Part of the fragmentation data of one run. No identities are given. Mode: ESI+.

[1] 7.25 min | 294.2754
mz,intensity
294.2756,999
189.1658,131
281.9228,92
226.9575,87
103.0546,84
95.0514,81
170.1549,76
224.9171,66
119.0827,65
166.1530,63

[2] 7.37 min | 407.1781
mz,intensity
241.1198,999
189.0517,514
407.1799,303
259.1287,179
219.1385,155
242.1218,113
190.0552,88
404.2525,60
274.9325,49
399.1742,48

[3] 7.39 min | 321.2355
mz,intensity
319.2209,999
220.1410,587
270.9381,550
319.1566,495
154.0671,431
260.1960,431
294.9171,412
143.1074,403
291.1046,403
221.1185,394

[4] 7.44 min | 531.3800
mz,intensity
531.3870,999
226.9520,132
235.1302,112
438.5376,77
528.4109,69
326.8877,67
330.1128,64
237.7889,63
472.7802,63
295.9973,60

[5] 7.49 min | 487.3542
mz,intensity
487.3614,999
471.5650,125
303.2391,119
419.2154,100
466.2636,98
199.0598,96
430.8441,94
350.8947,89
362.9308,89
447.0861,87

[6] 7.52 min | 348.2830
mz,intensity
348.2853,999
346.2457,164
183.1430,53
298.9322,47
282.8933,44
223.1539,43
121.0611,40
339.0833,40
256.9211,39
245.9294,38

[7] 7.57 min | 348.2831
mz,intensity
348.2868,999
346.2429,134
322.2113,70
192.0594,69
302.2376,68
163.9030,62
283.1875,60
243.1620,59
345.2348,52
263.1827,51

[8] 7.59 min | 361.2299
mz,intensity
274.1880,999
235.1314,690
328.2610,582
361.2318,461
359.2154,200
193.1190,165
234.1550,147
158.9595,144
151.0694,137
173.0891,128

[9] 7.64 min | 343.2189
mz,intensity
343.2237,999
273.1794,101
341.2614,99
145.1020,91
265.1337,91
109.1058,90
267.1989,88
295.0903,86
154.0443,85
221.1336,85

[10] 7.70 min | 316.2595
mz,intensity
316.2633,999
105.0688,448
148.0768,108
122.0994,97
204.1463,97
213.1271,91
190.1186,84
111.0771,80
243.0753,76
249.1359,76

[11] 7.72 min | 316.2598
mz,intensity
316.2624,999
105.0686,148
122.0938,129
177.1584,35
137.0962,34
195.1768,32
214.9586,32
282.0968,28
282.9901,27
271.8715,26

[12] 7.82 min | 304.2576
mz,intensity
304.2588,999
302.1911,118
292.9132,102
290.6964,94
274.0520,87
149.1243,78
237.9148,78
147.1182,73
193.0486,71
163.1525,66

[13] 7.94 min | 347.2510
mz,intensity
347.2547,999
285.1796,52
345.2375,51
306.2444,42
133.1045,41
309.0443,41
252.8569,39
320.8958,39
251.0340,37
257.8791,36

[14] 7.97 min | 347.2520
mz,intensity
347.2552,999
320.8895,123
345.2317,80
345.1619,78
323.0697,71
304.2722,66
115.0366,56
207.0860,56
321.9009,52
200.2435,51

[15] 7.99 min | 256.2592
mz,intensity
256.2622,999
233.0520,44
95.0883,41
103.0770,40
213.9152,39
218.9221,38
236.9348,36
149.1310,35
224.1061,35
133.1181,34

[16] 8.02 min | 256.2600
mz,intensity
256.2619,999
213.9211,84
203.1351,67
189.1660,64
95.0844,55
183.9168,51
220.2198,48
221.9245,48
254.1243,47
142.0161,44

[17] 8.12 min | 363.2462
mz,intensity
275.1600,999
234.1589,837
363.2449,727
158.9650,304
226.9508,259
276.1663,227
346.2420,190
247.1608,154
252.1628,144
179.1117,142

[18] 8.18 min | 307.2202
mz,intensity
307.2232,999
305.1694,116
207.8462,67
151.1163,65
241.2235,60
305.2144,54
261.2269,51
169.1635,50
302.9203,49
79.0957,47

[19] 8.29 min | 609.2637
mz,intensity
609.2701,999
550.2542,103
592.2625,66
577.2384,62
551.2509,54
591.2356,51
524.2427,46
486.2305,41
476.2247,40
475.2242,40

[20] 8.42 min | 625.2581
mz,intensity
538.2623,999
451.2140,596
623.2599,440
537.2493,395
565.2502,391
539.2600,353
465.2317,338
226.9516,330
540.2855,327
547.2315,327

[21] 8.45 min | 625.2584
mz,intensity
625.2641,999
538.2510,164
521.2501,89
565.2424,82
566.2495,72
539.2595,63
581.2715,55
466.2348,50
465.2211,47
504.2488,47

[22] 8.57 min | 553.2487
mz,intensity
553.2543,999
200.9594,120
297.1794,104
461.8893,104
551.3518,97
226.9516,93
352.9059,89
489.1213,89
263.1279,87
207.1317,85

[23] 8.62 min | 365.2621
mz,intensity
263.1616,999
365.2662,920
264.1600,481
347.2527,184
222.1579,166
291.1884,100
262.1571,97
158.9637,96
348.2657,93
193.1181,87

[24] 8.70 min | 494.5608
mz,intensity
494.5641,999
288.9217,292
226.9484,83
135.0487,71
426.7802,64
263.1413,63
356.9068,59
421.3821,59
481.8685,56
436.2399,55

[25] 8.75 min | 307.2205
mz,intensity
307.2245,999
305.1681,332
93.1247,89
225.7749,78
243.9233,69
305.2078,64
207.0774,60
284.0594,60
69.0263,58
197.0344,57

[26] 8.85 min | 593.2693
mz,intensity
533.2533,999
534.2556,537
460.2303,396
591.3920,322
505.2119,268
263.1151,210
307.0958,194
330.2221,194
488.8500,194
522.9998,194

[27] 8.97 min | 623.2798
mz,intensity
623.2852,999
550.2513,130
532.2352,129
619.4186,88
158.9612,82
500.2116,80
605.2700,75
595.2709,71
531.2278,68
226.9513,65

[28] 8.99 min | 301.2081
mz,intensity
301.2105,999
258.2498,232
276.2596,121
257.2487,57
275.2578,40
240.2390,36
239.2324,32
241.2435,23
259.2486,22
299.3036,21

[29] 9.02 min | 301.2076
mz,intensity
301.2115,999
258.2503,321
240.2410,105
257.2449,80
276.2638,77
275.2589,47
259.2495,41
239.2351,35
123.1131,29
110.1039,24

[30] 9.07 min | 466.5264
mz,intensity
466.5312,999
135.0542,127
463.2927,127
322.9696,117
135.0056,113
304.1962,113
446.8416,111
443.2679,104
145.1068,102
332.7613,102

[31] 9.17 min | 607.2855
mz,intensity
607.2883,999
533.2551,403
535.2745,236
445.1906,116
392.2934,106
579.3251,97
534.2624,90
518.2853,79
226.9494,77
489.2506,77

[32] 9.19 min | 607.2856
mz,intensity
607.2910,999
533.2542,155
535.2651,72
604.4021,50
460.2127,48
327.2114,46
534.2518,43
496.0217,41
396.6964,41
543.6075,41

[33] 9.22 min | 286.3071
mz,intensity
286.3104,999
284.2936,655
268.3035,91
189.1635,84
220.9356,67
236.0520,53
284.3316,52
136.8809,50
91.0658,43
125.0953,42

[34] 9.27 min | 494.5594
mz,intensity
494.5638,999
288.9214,110
302.9402,59
220.9359,56
191.9489,47
289.0183,47
220.8817,44
226.9424,41
442.1995,40
448.1375,40

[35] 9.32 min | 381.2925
mz,intensity
381.2948,999
109.1001,119
365.3394,98
123.1259,85
108.9538,76
331.1687,76
358.8763,76
334.7861,73
278.9030,70
347.2568,70

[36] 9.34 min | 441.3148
mz,intensity
441.3140,999
288.9127,162
391.3296,111
316.0167,100
267.3084,90
313.2030,90
439.3278,88
206.0896,81
265.1553,75
372.2705,75

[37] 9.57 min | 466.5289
mz,intensity
466.5339,999
456.8394,63
265.9300,60
464.4471,51
442.8411,49
449.2178,49
226.9549,48
294.9537,48
188.0372,47
447.4157,47

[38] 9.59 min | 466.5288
mz,intensity
466.5353,999
332.8193,73
135.0403,72
411.2776,70
226.9476,68
255.7323,66
395.9474,66
412.0691,64
312.7571,62
363.7004,61

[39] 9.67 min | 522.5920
mz,intensity
522.5961,999
388.8499,150
271.3268,116
430.9093,100
232.1352,95
520.5833,95
262.9147,84
226.9487,83
273.1396,83
184.9221,81

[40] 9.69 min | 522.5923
mz,intensity
522.5933,999
489.3004,144
520.5756,137
453.3225,128
321.8687,84
489.7996,57
252.8721,55
417.2447,53
235.1285,50
502.4297,47

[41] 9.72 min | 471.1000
mz,intensity
471.1031,999
172.1147,159
116.0499,85
268.0242,61
286.0317,51
173.1183,37
128.1372,35
405.3091,35
321.3760,32
469.4141,32

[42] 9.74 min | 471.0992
mz,intensity
471.1052,999
172.1147,237
286.0370,77
116.0517,52
468.5428,39
469.3921,34
268.0143,33
288.0367,30
226.9479,27
396.1737,24

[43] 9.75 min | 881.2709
mz,intensity
471.1042,999
473.1020,540
472.1139,319
475.0963,226
172.1150,211
226.9561,173
286.0302,150
476.1064,145
116.0538,79
430.9392,79

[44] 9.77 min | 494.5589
mz,intensity
494.5629,999
226.9477,58
288.9208,53
453.3478,43
439.3163,38
378.8440,37
204.0578,36
242.2781,36
383.3395,36
449.8710,35

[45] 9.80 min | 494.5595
mz,intensity
494.5643,999
226.9512,124
294.9340,24
453.7755,22
280.1640,20
255.2354,20
243.9661,18
232.9725,17
220.9288,17
270.3165,17

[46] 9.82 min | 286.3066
mz,intensity
286.3093,999
284.2913,170
220.9332,138
247.2732,91
207.1690,81
174.0966,72
80.0793,71
109.1036,71
241.0995,69
209.1102,67

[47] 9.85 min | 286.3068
mz,intensity
286.3098,999
284.3305,132
284.2980,109
139.9880,78
266.2557,68
220.9335,64
202.8626,57
269.8010,57
241.9157,55
268.2959,55

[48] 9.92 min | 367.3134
mz,intensity
367.3146,999
326.3400,127
146.1056,117
184.8922,109
160.9754,99
301.1783,92
297.9000,80
365.2310,76
365.2691,76
252.8752,74

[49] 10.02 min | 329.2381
mz,intensity
329.2415,999
286.2851,195
123.1147,73
200.8630,73
229.2236,67
171.1724,65
250.2548,60
268.2679,60
135.0700,58
257.2713,58

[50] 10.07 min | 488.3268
mz,intensity
488.3307,999
226.9507,117
451.2258,112
486.1088,108
485.3532,99
352.2025,98
486.4156,90
128.9483,85
235.0822,85
477.8372,83

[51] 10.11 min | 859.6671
mz,intensity
441.3293,999
442.3367,225
859.6714,131
226.9441,100
443.3312,86
320.8538,85
362.9156,76
441.3909,74
198.9742,61
284.9744,60

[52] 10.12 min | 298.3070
mz,intensity
298.3094,999
288.1647,133
47.9830,89
182.1099,73
252.8783,66
279.1127,55

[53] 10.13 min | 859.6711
mz,intensity
441.3319,999
442.3398,207
443.3345,117
226.9526,105
439.0496,81
456.8341,81
437.2040,79
459.3438,75
198.9720,69
522.5979,67

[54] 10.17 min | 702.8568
mz,intensity
430.9137,999
226.9496,425
362.9225,214
498.8965,210
566.8869,196
634.8710,155
158.9631,128
431.9235,112
294.9440,102
438.7994,90

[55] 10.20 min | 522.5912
mz,intensity
522.5946,999
184.8856,115
388.8470,105
320.8633,101
520.5784,85
505.9641,56
288.9268,50
227.9659,49
293.2974,49
322.8795,46

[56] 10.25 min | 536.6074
mz,intensity
495.2978,999
496.3016,526
497.2987,86
404.9003,81
498.2978,70
226.9485,69
283.3048,69
480.3395,67
158.9592,64
407.8011,64

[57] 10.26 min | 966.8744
mz,intensity
494.5650,999
495.2984,518
495.5670,384
496.3005,222
226.9454,186
288.9237,116
352.8017,104
828.8117,102
252.8628,100
896.7505,89

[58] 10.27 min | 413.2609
mz,intensity
413.2655,999
411.4762,202
410.4734,90
226.9540,77
301.1411,69
276.9324,48
405.1288,47
371.1589,46
411.3073,45
220.1430,44

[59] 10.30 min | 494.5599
mz,intensity
494.5630,999
226.9519,111
271.3331,28
244.2837,27
242.2763,25
243.2893,25
286.2134,25
352.8466,25
259.8706,23
252.8692,22

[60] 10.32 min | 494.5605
mz,intensity
494.5626,999
226.9491,127
492.5390,32
430.9078,31
91.9986,20
243.2986,18
473.7921,18
325.1510,17
346.9638,17
184.8849,17

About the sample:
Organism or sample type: Cyanobacteria
Mass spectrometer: maXis
Preparation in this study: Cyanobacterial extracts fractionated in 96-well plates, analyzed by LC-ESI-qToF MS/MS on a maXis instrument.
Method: LC-ESI-qToF MS/MS, maXis
Project: Cyanobacteria
Accession: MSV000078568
